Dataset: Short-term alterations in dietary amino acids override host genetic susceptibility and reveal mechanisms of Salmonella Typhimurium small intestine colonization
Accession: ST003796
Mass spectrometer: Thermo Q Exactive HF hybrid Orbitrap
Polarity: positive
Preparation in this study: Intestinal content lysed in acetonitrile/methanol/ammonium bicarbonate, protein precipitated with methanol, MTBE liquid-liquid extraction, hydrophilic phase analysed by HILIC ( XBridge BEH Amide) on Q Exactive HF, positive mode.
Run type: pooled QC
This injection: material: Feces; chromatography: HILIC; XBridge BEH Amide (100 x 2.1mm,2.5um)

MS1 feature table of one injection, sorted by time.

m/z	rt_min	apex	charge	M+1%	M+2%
276.1552	6.88	1.1e6	1	13	-
240.0359	6.88	1.1e6	1	9	10
279.1550	6.88	5.0e5	1	17	-
258.1086	6.88	1.9e6	-	-	-
342.1295	6.88	1.7e6	1	16	-
146.0813	6.88	5.9e5	-	-	-
407.2288	6.88	4.6e5	-	-	-
192.0326	6.88	4.1e5	-	-	-
229.1185	6.89	1.7e6	1	12	-
458.3085	6.89	1.1e6	1	24	-
280.0904	6.89	4.7e5	-	-	-
239.1027	6.91	9.4e5	1	14	-
322.2125	6.91	5.9e5	1	21	-
269.1108	6.91	3.8e5	-	-	-
373.2809	6.91	4.2e5	1	20	-
277.0896	6.92	3.0e6	1	10	-
510.3038	6.92	1.0e6	1	27	-
228.1345	6.92	6.7e5	1	11	-
278.1166	6.92	6.4e5	1	14	-
272.1339	6.92	5.4e5	-	-	-
255.1075	6.92	3.8e5	-	-	-
268.1268	6.92	8.3e5	1	11	-
256.0816	6.92	6.2e5	1	11	-
348.1766	6.92	5.9e5	1	14	-
877.4527	6.92	4.0e5	2	60	-
230.1136	6.93	6.2e5	1	11	-
279.1010	6.93	5.0e5	-	-	-
391.2186	6.93	4.2e5	1	20	-
984.4873	6.93	3.8e5	-	-	-
401.2871	6.94	6.7e5	1	23	-
301.1506	6.94	4.9e5	1	16	-
219.1341	6.95	1.5e6	1	10	-
377.2144	6.95	5.7e5	1	19	-
354.2135	6.96	4.0e5	-	-	-
876.9508	6.96	4.3e5	-	-	-
902.4828	6.97	1.3e6	2	69	-
217.1296	6.97	2.4e6	-	-	-
485.2509	6.97	7.0e5	1	41	-
389.2028	6.97	6.0e5	1	19	-
290.1710	6.98	1.2e6	1	18	-
902.2322	6.98	7.3e5	2	173	-
460.2393	6.98	4.1e5	1	35	-
90.0553	6.98	2.1e6	-	-	-
206.1653	6.98	1.5e6	1	13	-
114.0662	6.98	9.8e5	-	-	-
320.1815	6.98	5.2e5	1	20	-
253.1659	6.98	5.1e5	-	-	-
154.0587	6.99	1.3e6	-	-	-
423.2713	7.00	1.2e6	1	25	-
136.0483	7.00	7.5e5	-	-	-
525.2854	7.00	4.8e5	1	32	-
285.1281	7.00	4.7e5	-	-	-
390.1872	7.00	4.4e5	-	-	-
455.2400	7.00	3.8e5	-	-	-
133.0739	7.00	2.7e6	-	-	-
412.2449	7.00	3.9e5	2	53	-
109.0760	7.01	1.3e6	1	8	-
131.6931	7.01	3.9e5	-	-	-
205.1184	7.02	1.7e6	1	10	-
367.2050	7.02	1.4e6	1	21	-
375.1873	7.02	1.2e6	1	16	-
771.3878	7.02	6.4e5	1	43	-
281.1131	7.04	2.9e6	1	13	-
132.0844	7.04	7.3e5	-	-	-
91.0586	7.04	4.6e5	-	-	-
448.2517	7.05	4.3e5	-	-	-
411.2085	7.05	5.1e5	1	18	-
110.0269	7.06	4.1e5	-	-	-
509.2759	7.06	1.8e6	1	27	-
685.4607	7.06	4.7e5	1	33	-
506.3337	7.06	4.5e5	1	29	-
317.1818	7.07	8.1e5	1	16	-
145.0972	7.07	7.3e5	1	11	-
387.2711	7.07	5.5e5	-	-	-
356.1198	7.07	4.7e5	1	30	-
232.1292	7.07	2.7e6	1	10	-
264.1012	7.07	5.8e5	1	12	-
246.1085	7.07	4.5e5	1	16	-
581.2926	7.07	3.8e5	1	39	-
147.0224	7.08	4.9e5	-	-	-
343.1974	7.08	3.9e5	-	-	-
550.2500	7.08	3.8e5	-	-	-
254.1115	7.08	9.0e5	1	12	-
225.0982	7.08	5.6e5	-	-	-
276.1554	7.09	1.2e6	1	12	-
467.2500	7.09	2.1e6	1	26	5
632.3766	7.09	1.8e6	1	40	8
203.1026	7.09	1.8e6	1	9	-
91.0586	7.09	1.5e6	-	-	-
187.1078	7.09	8.1e5	1	9	-
334.0930	7.09	6.6e5	1	17	-
556.1551	7.09	5.4e5	-	-	-
400.2190	7.09	4.7e5	1	24	-
492.2387	7.09	4.3e5	-	-	-
298.1374	7.09	4.0e5	-	-	-
515.2824	7.09	3.9e5	1	25	-
704.3823	7.10	1.7e6	1	33	9
442.2659	7.10	1.2e6	1	21	-
387.2236	7.10	1.1e6	-	-	-
464.2478	7.10	9.8e5	1	22	-
726.3641	7.10	7.3e5	1	43	-
471.2561	7.10	6.2e5	1	24	-
521.8055	7.10	4.4e5	2	76	-
185.0921	7.10	4.2e5	-	-	-
294.1005	7.10	1.3e6	-	-	-
409.2058	7.10	5.3e5	-	-	-
342.1661	7.11	2.6e6	1	19	-
132.0657	7.11	1.5e6	1	5	-
331.1974	7.11	5.7e5	1	18	-
279.1549	7.11	4.5e5	-	-	-
315.1700	7.11	4.5e5	1	26	-
269.1243	7.11	7.7e5	1	16	-
146.0813	7.12	1.4e6	1	9	-
244.1405	7.12	9.9e5	1	11	-
401.3122	7.12	6.6e5	1	25	-
465.2815	7.12	3.8e5	-	-	-
311.1236	7.13	1.0e6	1	19	-
402.2347	7.13	5.3e5	-	-	-
314.1709	7.13	1.1e6	-	-	-
662.3983	7.13	5.7e5	-	-	-
357.2131	7.13	4.9e5	-	-	-
179.0486	7.13	4.6e5	-	-	-
259.0054	7.14	6.1e5	-	-	-
851.4605	7.14	4.8e5	1	27	-
840.5187	7.14	4.7e5	-	-	-
342.1559	7.15	1.6e6	-	-	-
212.1031	7.15	8.7e5	1	11	-
310.1393	7.15	4.9e5	1	16	-
374.2033	7.16	1.7e6	1	17	-
430.3024	7.16	6.8e5	1	24	-
259.0925	7.16	5.3e5	-	-	-
851.7110	7.16	5.2e5	-	-	-
396.1860	7.16	5.2e5	1	28	-
110.0712	7.17	3.9e5	-	-	-
373.2809	7.17	1.3e6	1	21	-
303.1660	7.17	1.0e6	1	13	-
658.4247	7.17	6.9e5	-	-	-
640.4393	7.18	1.5e6	1	34	8
288.1554	7.18	7.7e5	-	-	-
294.2178	7.18	4.2e5	1	18	-
318.1660	7.19	9.4e5	-	-	-
397.1711	7.19	5.6e5	1	19	-
990.9848	7.19	4.5e5	1	65	-
449.2238	7.20	6.8e5	1	24	-
269.1132	7.20	6.4e5	1	12	-
914.4830	7.20	4.1e5	1	52	18
407.2654	7.21	5.0e5	-	-	-
991.4865	7.21	4.3e5	-	-	-
458.2608	7.21	3.9e5	-	-	-
348.1765	7.21	1.0e6	1	17	-
90.0553	7.22	1.8e6	-	-	-
330.1659	7.22	4.2e5	1	14	-
472.3242	7.23	1.7e6	1	24	-
203.1139	7.23	6.8e5	-	-	-
470.3337	7.23	6.3e5	1	28	-
388.2188	7.23	4.8e5	-	-	-
260.1606	7.24	7.1e5	-	-	-
563.3171	7.24	8.8e5	2	53	-
306.1658	7.24	4.8e5	-	-	-
437.2391	7.26	4.3e5	1	22	-
401.2871	7.27	1.3e6	1	24	-
320.1816	7.27	6.4e5	1	14	-
188.0918	7.27	4.2e5	-	-	-
413.2026	7.27	4.5e5	1	24	-
169.0973	7.27	4.5e5	-	-	-
244.1292	7.29	8.5e5	1	12	-
587.8286	7.29	6.2e5	2	55	-
296.1242	7.29	4.9e5	-	-	-
359.2651	7.29	9.6e5	1	20	-
522.8061	7.29	4.7e5	2	50	-
419.2137	7.30	4.1e5	1	22	-
316.1502	7.32	6.3e5	1	15	-
302.1210	7.32	3.1e6	-	-	-
161.0922	7.33	2.7e6	1	8	-
587.4128	7.33	8.6e5	1	30	8
369.1744	7.33	4.7e5	1	16	-
347.1924	7.33	1.9e6	1	17	-
159.0765	7.33	4.3e5	-	-	-
376.1714	7.34	5.7e5	-	-	-
438.7504	7.34	4.2e5	2	50	-
431.2135	7.34	3.8e5	-	-	-
275.1350	7.35	5.4e5	-	-	-
233.1133	7.36	1.5e6	1	11	-
757.3878	7.36	4.6e5	-	-	-
456.3179	7.36	5.2e5	-	-	-
132.0768	7.37	1.1e6	-	-	-
283.1397	7.37	8.3e5	1	15	-
232.1292	7.37	6.8e5	1	12	-
260.1239	7.37	5.2e5	-	-	-
340.1978	7.37	4.3e5	-	-	-
70.0330	7.37	3.9e5	-	-	-
444.2088	7.37	3.8e5	-	-	-
344.1340	7.38	8.9e5	1	21	-
366.2135	7.38	8.8e5	-	-	-
343.1975	7.38	4.0e5	-	-	-
977.5795	7.38	5.2e5	1	27	-
712.3777	7.38	3.8e5	1	42	-
276.1555	7.39	8.6e5	-	-	-
216.1232	7.39	5.3e5	-	-	-
966.0876	7.39	1.7e6	2	117	-
184.0718	7.39	8.8e5	-	-	-
303.1661	7.39	7.0e5	1	14	-
333.1767	7.40	1.1e6	-	-	-
362.1920	7.40	6.8e5	-	-	-
977.0783	7.40	4.9e5	1	66	-
244.1181	7.40	4.8e5	-	-	-
279.1010	7.40	3.1e6	1	11	7
288.1553	7.40	7.0e5	1	16	-
388.2189	7.40	5.8e5	1	18	-
205.1184	7.41	1.6e6	1	10	-
522.2293	7.41	5.3e5	1	33	-
303.1180	7.41	1.5e6	-	-	-
175.0715	7.41	6.0e5	-	-	-
112.0504	7.43	2.1e6	-	-	-
249.6736	7.43	1.5e6	-	-	-
148.0427	7.43	1.0e6	-	-	-
322.0798	7.43	2.8e6	1	12	5
280.1296	7.43	1.4e6	-	-	-
344.0618	7.43	5.5e5	-	-	-
302.0988	7.44	4.5e5	-	-	-
267.1632	7.45	1.2e6	-	-	-
250.1755	7.45	4.4e5	-	-	-
520.2613	7.45	4.2e5	-	-	-
373.2809	7.45	3.0e6	1	19	-
329.1819	7.45	1.0e6	1	17	-
533.2385	7.46	6.2e5	-	-	-
317.1819	7.46	5.1e5	1	26	-
256.0929	7.47	1.1e6	-	-	-
200.1759	7.47	6.8e5	-	-	-
236.1758	7.47	7.6e5	-	-	-
277.1396	7.48	4.3e5	-	-	-
216.1344	7.48	6.8e5	-	-	-
214.0823	7.48	6.3e5	-	-	-
306.1660	7.48	6.0e5	1	15	-
307.1000	7.48	4.7e5	-	-	-
289.1506	7.49	5.1e5	-	-	-
128.0706	7.49	5.1e5	-	-	-
230.1137	7.49	5.6e5	-	-	-
310.1397	7.50	1.1e6	1	17	-
347.1561	7.50	9.2e5	-	-	-
375.1874	7.50	7.6e5	-	-	-
405.2283	7.50	5.9e5	-	-	-
702.3569	7.50	5.3e5	1	47	-
264.1014	7.50	5.2e5	-	-	-
300.1554	7.50	4.4e5	-	-	-
261.1163	7.51	1.2e6	-	-	-
401.2872	7.51	1.7e6	1	20	-
320.1816	7.51	6.3e5	1	16	-
831.4933	7.51	5.0e5	1	46	-
278.1054	7.51	4.3e5	-	-	-
433.1932	7.51	4.3e5	-	-	-
246.1450	7.52	1.5e6	1	12	-
345.1768	7.52	3.9e5	-	-	-
560.3198	7.52	5.6e5	1	42	-
460.3130	7.53	4.6e5	1	28	-
341.1820	7.54	9.0e5	1	16	-
252.1707	7.54	4.6e5	1	18	-
272.1353	7.54	3.7e5	-	-	-
278.1378	7.55	4.8e5	-	-	-
305.0843	7.55	4.7e5	-	-	-
311.1237	7.55	1.9e6	1	16	-
414.1983	7.55	1.1e6	-	-	-
293.1133	7.55	3.8e5	-	-	-
189.1347	7.56	4.9e5	-	-	-
348.1767	7.56	4.4e5	1	16	-
383.2038	7.57	6.7e5	-	-	-
388.2191	7.57	5.2e5	1	21	-
274.1398	7.58	4.9e5	-	-	-
262.1397	7.58	3.9e5	-	-	-
365.1391	7.59	6.0e5	-	-	-
218.1250	7.59	3.1e6	1	9	-
191.1027	7.59	2.6e6	1	9	-
233.1133	7.60	6.8e5	1	10	-
524.8008	7.60	6.6e5	1	22	-
416.2868	7.61	1.9e6	1	22	-
609.3300	7.61	6.5e5	2	67	-
181.1337	7.61	1.1e6	-	-	-
430.3025	7.61	8.8e5	-	-	-
815.3867	7.61	8.7e5	1	51	13
118.0862	7.61	8.0e5	-	-	-
231.0977	7.61	4.8e5	-	-	-
499.2666	7.62	1.1e6	-	-	-
362.0859	7.62	2.2e6	1	11	-
458.3086	7.62	5.9e5	1	23	-
453.2820	7.62	5.1e5	-	-	-
278.1096	7.62	4.1e5	-	-	-
873.5227	7.63	2.0e6	1	50	16
152.0568	7.63	5.6e5	-	-	-
368.1450	7.63	5.4e5	1	16	-
518.8057	7.64	6.6e5	2	60	-
437.2652	7.64	4.9e5	2	49	-
303.1663	7.64	4.5e5	-	-	-
360.1875	7.64	4.4e5	1	18	-
361.1717	7.65	9.1e5	-	-	-
559.3816	7.65	5.6e5	1	36	-
232.1181	7.65	4.4e5	-	-	-
374.1823	7.66	9.3e5	-	-	-
370.1973	7.66	5.8e5	-	-	-
245.1133	7.67	6.8e5	1	14	-
318.1659	7.67	3.8e5	-	-	-
265.0854	7.67	1.0e6	1	10	-
227.1027	7.67	1.0e6	-	-	-
373.2809	7.69	1.8e6	1	19	-
258.1102	7.69	8.0e5	1	11	-
393.2497	7.69	4.9e5	1	23	-
387.2714	7.69	1.9e6	-	-	-
304.1504	7.69	9.5e5	-	-	-
584.3242	7.69	7.2e5	2	76	-
262.1399	7.69	4.5e5	-	-	-
300.1054	7.70	1.9e6	-	-	-
116.0706	7.70	6.3e5	-	-	-
389.2031	7.70	4.9e5	-	-	-
247.1402	7.71	5.2e5	-	-	-
780.3885	7.72	1.8e6	1	40	13
431.2127	7.72	5.7e5	-	-	-
391.2370	7.72	4.1e5	1	21	-
286.1510	7.72	1.1e6	1	13	-
173.0922	7.73	1.0e6	1	9	-
334.1608	7.73	7.7e5	1	14	-
90.0553	7.73	4.0e5	-	-	-
274.0922	7.73	3.8e5	1	16	-
130.0499	7.74	1.5e6	-	-	-
297.1082	7.74	1.4e6	1	16	-
278.1169	7.74	8.8e5	-	-	-
363.1872	7.74	5.0e5	1	18	-
252.1442	7.75	2.6e6	1	12	-
657.3201	7.75	7.2e5	-	-	-
84.0448	7.75	6.9e5	-	-	-
362.1556	7.76	9.6e5	1	19	-
226.1186	7.78	5.2e5	-	-	-
101.0710	7.78	4.4e5	-	-	-
102.0550	7.79	2.2e6	-	-	-
367.1612	7.79	3.9e5	-	-	-
130.0436	7.79	3.8e5	-	-	-
147.0691	7.79	4.4e5	-	-	-
602.2781	7.80	8.6e5	1	35	-
219.0976	7.80	1.4e6	-	-	-
472.7691	7.80	1.1e6	2	58	-
614.3870	7.80	5.8e5	1	33	-
547.2719	7.81	5.2e5	-	-	-
746.4068	7.81	7.9e5	-	-	-
515.2459	7.81	6.7e5	1	29	-
390.1982	7.81	6.0e5	-	-	-
541.3454	7.81	5.4e5	1	37	-
201.0870	7.82	1.8e6	1	11	-
234.0873	7.82	5.6e5	-	-	-
190.0975	7.82	4.6e5	-	-	-
746.7393	7.82	4.5e5	-	-	-
267.1087	7.82	2.5e6	1	14	-
169.0585	7.82	1.4e6	-	-	-
101.0711	7.82	1.2e6	-	-	-
519.2409	7.82	6.3e5	-	-	-
171.0765	7.82	4.6e5	-	-	-
293.1455	7.82	4.4e5	-	-	-
149.0577	7.83	5.3e5	-	-	-
326.1822	7.83	9.1e5	-	-	-
532.1439	7.83	4.2e5	-	-	-
85.0289	7.83	3.8e5	-	-	-
688.4060	7.84	1.3e6	1	37	-
642.2517	7.84	6.1e5	1	28	-
360.2687	7.84	4.5e5	-	-	-
490.1763	7.84	4.7e5	-	-	-
106.0498	7.85	1.1e6	-	-	-
746.0716	7.85	6.3e5	-	-	-
274.1397	7.85	5.3e5	-	-	-
359.2651	7.85	2.3e6	-	-	-
323.1910	7.86	8.5e5	-	-	-
148.0683	7.87	8.3e5	-	-	-
446.2245	7.87	4.8e5	-	-	-
256.0927	7.87	3.9e5	-	-	-
416.2867	7.88	1.9e6	-	-	-
546.2882	7.88	6.1e5	1	25	-
390.1864	7.88	4.6e5	-	-	-
345.2494	7.88	3.7e5	-	-	-
387.2712	7.88	1.1e6	1	21	-
290.1345	7.88	9.3e5	1	15	-
289.1505	7.88	9.3e5	-	-	-
342.1559	7.88	8.8e5	1	16	-
556.8028	7.88	7.8e5	2	51	-
764.9451	7.88	7.3e5	-	-	-
370.2085	7.88	6.4e5	1	21	-
431.2261	7.88	4.9e5	1	19	-
132.0544	7.88	4.4e5	-	-	-
206.1024	7.89	1.3e6	-	-	-
145.1449	7.89	4.3e5	-	-	-
324.1301	7.89	4.0e5	-	-	-
595.3567	7.89	5.2e5	1	33	-
417.2903	7.89	4.0e5	-	-	-
763.9425	7.90	1.9e6	2	79	-
459.1970	7.90	7.8e5	1	26	-
148.0567	7.90	7.6e5	-	-	-
534.2407	7.90	5.3e5	1	26	-
161.1285	7.90	4.3e5	-	-	-
365.2182	7.90	3.8e5	-	-	-
191.1027	7.90	1.6e6	-	-	-
672.3349	7.90	1.0e6	-	-	-
482.1913	7.90	7.7e5	-	-	-
660.4291	7.90	4.1e5	1	48	-
266.1234	7.91	2.9e6	1	11	-
832.9188	7.91	5.0e5	2	54	-
